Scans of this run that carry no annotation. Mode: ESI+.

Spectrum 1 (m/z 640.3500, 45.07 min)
strong (>30%): 623.273 584.362 312.257 311.353
medium (5-30%): 583.268 313.262 434.139 433.238
weak (<5%): 535.654 621.589 387.916 577.583 587.505 515.312 624.354 605.755 353.185 507.418 557.542 186.200 567.606 341.264 479.587 602.595 403.231 331.265 579.469 505.563 355.193 339.338 451.224 595.570 250.068 528.430 511.445 377.225

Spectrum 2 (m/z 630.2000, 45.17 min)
strong (>30%): 567.460 613.298 346.327 595.371 373.228 371.124
medium (5-30%): 612.580 342.141 447.214 224.092 223.140 557.795 453.499 611.548 558.521 548.866 351.384 355.237 348.411 372.244 562.553 594.652 585.447 597.838 391.067 340.172 401.385 573.454 249.180 225.077 357.119 574.452 596.403 495.510 526.384 535.444

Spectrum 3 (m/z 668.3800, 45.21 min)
strong (>30%): 623.322
medium (5-30%): 567.258 511.195 622.319 510.193
weak (<5%): 566.257 336.183 337.185 335.180 279.116 272.212 311.298 509.190 280.120 454.129 455.133 271.208

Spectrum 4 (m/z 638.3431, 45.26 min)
strong (>30%): 582.250 311.296
medium (5-30%): 526.187 581.247 117.055 525.186 393.089 394.092
weak (<5%): 337.025 470.129 509.171 338.030 633.606 296.360 454.096 173.172 537.699 544.894 154.102 135.098 306.084 350.757 108.003 99.889

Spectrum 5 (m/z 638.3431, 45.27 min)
strong (>30%): 582.252 621.304
medium (5-30%): 311.263 581.270
weak (<5%): 526.237 583.336 622.264 525.169

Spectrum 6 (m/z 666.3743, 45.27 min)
strong (>30%): 621.315 509.189
medium (5-30%): 565.252 335.180 279.116 271.208 453.126
weak (<5%): 433.157 223.054 215.145 213.165 243.176

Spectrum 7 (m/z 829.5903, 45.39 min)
strong (>30%): 219.144
medium (5-30%): 771.665 744.550 770.861 784.577 689.036 812.681 700.345 611.432 738.373 434.416 811.938 427.182
weak (<5%): 609.602 703.130 819.724 610.390 786.511 219.936 573.416 203.103 802.152 448.125 767.450 821.511 773.520 570.362 497.515 741.226 415.305 307.020 646.823 476.254 711.258 499.346 370.289

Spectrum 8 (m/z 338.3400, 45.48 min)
strong (>30%): 321.325 303.322
medium (5-30%): 282.270 254.321 226.197
weak (<5%): 320.376 212.219 268.284 247.246 322.294 184.205 95.075 265.298 156.176 142.132 111.101 128.141 151.057 170.201 163.147 125.136 205.220 219.136 137.147 177.195 251.301 191.159 153.073 256.288 149.084 109.126 114.099 139.165 209.221

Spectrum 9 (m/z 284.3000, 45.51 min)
strong (>30%): 267.241 249.281
medium (5-30%): 248.284 247.307
weak (<5%): 114.146 116.134 158.156 186.190 199.245 228.249 167.192 197.195 171.075 170.208 136.181 139.060 150.172 129.121 227.234 225.062 123.112 256.260 130.080 164.159 126.162 268.195 153.125 154.178 97.129 165.172 110.112 179.078 115.131 144.125 239.260 143.167

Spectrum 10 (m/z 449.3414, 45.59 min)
strong (>30%): 431.411
medium (5-30%): 432.323 421.504 393.042 337.314 405.407 253.123 389.394
weak (<5%): 419.307 225.243 407.262 403.472 168.098 281.241 391.444 197.150 265.183 301.275 305.974 246.165 354.309 394.201 347.222 221.183 138.159 365.128 376.434 315.265 226.159 433.250 263.148 256.004 351.257 165.096 151.061 401.165

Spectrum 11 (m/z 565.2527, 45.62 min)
strong (>30%): 509.198
medium (5-30%): 335.173 271.153 453.201 279.042
weak (<5%): 509.974 215.086 241.154 309.298 281.350 243.218 377.127 547.494 282.277

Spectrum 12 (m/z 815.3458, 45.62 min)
strong (>30%): 195.038 184.075
medium (5-30%): 116.969
weak (<5%): 219.177 185.077 598.815 629.988 439.243 103.061 259.157 214.980 191.879 227.157 778.077 169.156 225.027 207.259

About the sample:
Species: Mus musculus
MS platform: LTQ Orbitrap Velos
Preparation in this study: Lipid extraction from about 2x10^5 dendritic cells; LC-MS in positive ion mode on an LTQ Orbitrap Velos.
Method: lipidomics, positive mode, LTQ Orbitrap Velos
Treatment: mock inoculum
Material: dendritic cells
Time: 12 h
Title: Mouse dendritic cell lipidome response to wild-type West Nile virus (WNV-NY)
